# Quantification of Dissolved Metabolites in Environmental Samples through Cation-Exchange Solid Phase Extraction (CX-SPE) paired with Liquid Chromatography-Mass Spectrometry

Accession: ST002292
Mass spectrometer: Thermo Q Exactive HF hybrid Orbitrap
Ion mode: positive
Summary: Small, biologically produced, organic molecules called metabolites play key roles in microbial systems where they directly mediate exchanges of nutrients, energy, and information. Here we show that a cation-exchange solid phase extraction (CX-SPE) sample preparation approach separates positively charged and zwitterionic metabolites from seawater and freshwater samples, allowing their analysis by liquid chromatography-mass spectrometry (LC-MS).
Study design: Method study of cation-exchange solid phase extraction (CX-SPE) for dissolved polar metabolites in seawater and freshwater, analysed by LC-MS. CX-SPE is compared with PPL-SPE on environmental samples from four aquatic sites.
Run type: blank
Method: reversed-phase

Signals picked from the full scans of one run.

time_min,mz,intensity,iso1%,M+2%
10.70,285.112,9.2e4,-,-
10.70,205.086,7.3e4,-,-
10.70,429.319,6.6e4,-,-
10.70,473.346,6.1e4,-,-
10.70,228.232,1.1e5,-,-
10.71,124.041,1.1e5,-,-
10.71,634.453,8.0e4,-,-
10.71,171.985,4.9e4,-,-
10.72,380.338,2.0e5,27,-
10.72,336.311,1.9e5,18,-
10.72,319.285,1.2e5,-,-
10.72,363.311,7.7e4,-,-
10.72,678.480,7.7e4,46,-
10.72,722.506,6.3e4,37,-
10.73,341.267,6.2e4,-,-
10.73,297.242,5.7e4,-,-
10.73,404.135,5.1e4,-,-
10.73,143.011,3.2e5,-,-
10.74,102.092,1.4e5,-,-
10.74,590.427,8.6e4,-,-
10.74,475.298,6.3e4,-,-
10.74,324.269,4.9e4,-,-
10.74,275.258,1.2e5,-,-
10.75,347.212,3.7e5,26,-
10.75,124.041,1.2e5,-,-
10.75,211.581,8.1e4,-,-
10.75,292.285,5.5e4,-,-
10.75,103.034,5.2e4,-,-
10.75,232.094,5.1e4,-,-
10.76,546.401,8.8e4,-,-
10.76,101.980,5.7e4,-,-
10.76,148.025,5.1e4,-,-
10.77,458.348,1.2e5,-,-
10.77,331.226,7.0e4,-,-
10.77,315.012,5.6e4,-,-
10.78,414.322,1.8e5,28,-
10.78,502.375,1.1e5,-,-
10.78,283.097,5.1e4,-,-
10.78,420.290,1.3e5,36,-
10.79,326.269,7.9e4,-,-
10.79,129.555,5.5e4,-,-
10.80,281.169,1.0e5,-,-
10.80,238.199,8.4e4,-,-
10.80,375.251,8.0e4,-,-
10.80,228.631,7.1e4,-,-
10.80,370.296,2.2e5,23,-
10.80,332.295,1.5e5,-,-
10.80,208.117,6.2e4,-,-
10.81,124.041,1.2e5,-,-
10.81,419.277,5.2e4,-,-
10.82,333.106,1.2e5,33,-
10.82,232.128,6.6e4,-,-
10.82,305.248,7.3e4,-,-
10.82,121.065,5.6e4,-,-
10.83,297.083,2.1e5,-,-
10.83,406.139,1.3e5,26,-
10.83,371.102,1.2e5,-,-
10.83,365.230,8.4e4,-,-
10.83,234.546,5.9e4,-,-
10.84,411.094,3.2e5,25,16
10.84,223.064,1.7e5,-,-
10.84,434.170,1.5e5,22,-
10.84,190.072,1.1e5,-,-
10.84,102.092,1.4e5,-,-
10.85,548.244,7.2e4,-,-
10.85,199.169,5.8e4,-,-
10.85,122.538,5.6e4,-,-
10.86,328.170,5.9e4,-,-
10.86,390.301,5.3e4,-,-
10.86,267.175,2.2e5,20,-
10.86,181.014,5.8e4,-,-
10.87,570.458,1.7e5,26,-
10.87,254.248,7.1e4,-,-
10.88,526.432,3.2e5,-,-
10.88,614.484,5.3e4,-,-
10.90,527.436,1.0e5,-,-
10.90,154.005,5.5e4,-,-
10.90,188.564,2.5e5,-,-
10.90,232.170,6.0e4,-,-
10.91,487.361,7.5e4,-,-
10.91,465.379,7.0e4,-,-
10.91,393.305,6.4e4,-,-
10.91,239.149,4.9e4,-,-
10.92,190.050,2.5e5,-,-
10.92,205.086,2.5e5,15,-
10.92,343.097,1.4e5,-,-
10.92,91.030,1.4e5,-,-
10.92,330.337,6.8e4,-,-
10.92,217.075,6.7e4,-,-
10.92,332.965,2.6e5,-,-
10.92,443.335,1.6e5,23,-
10.92,412.249,1.5e5,24,-
10.92,421.353,9.9e4,-,-
10.92,397.096,7.0e4,-,-
10.92,223.000,6.3e4,-,-
10.92,250.072,6.0e4,-,-
10.93,351.100,8.6e4,-,-
10.93,330.170,7.8e4,-,-
10.93,121.029,6.3e4,-,-
10.93,283.263,3.0e5,19,-
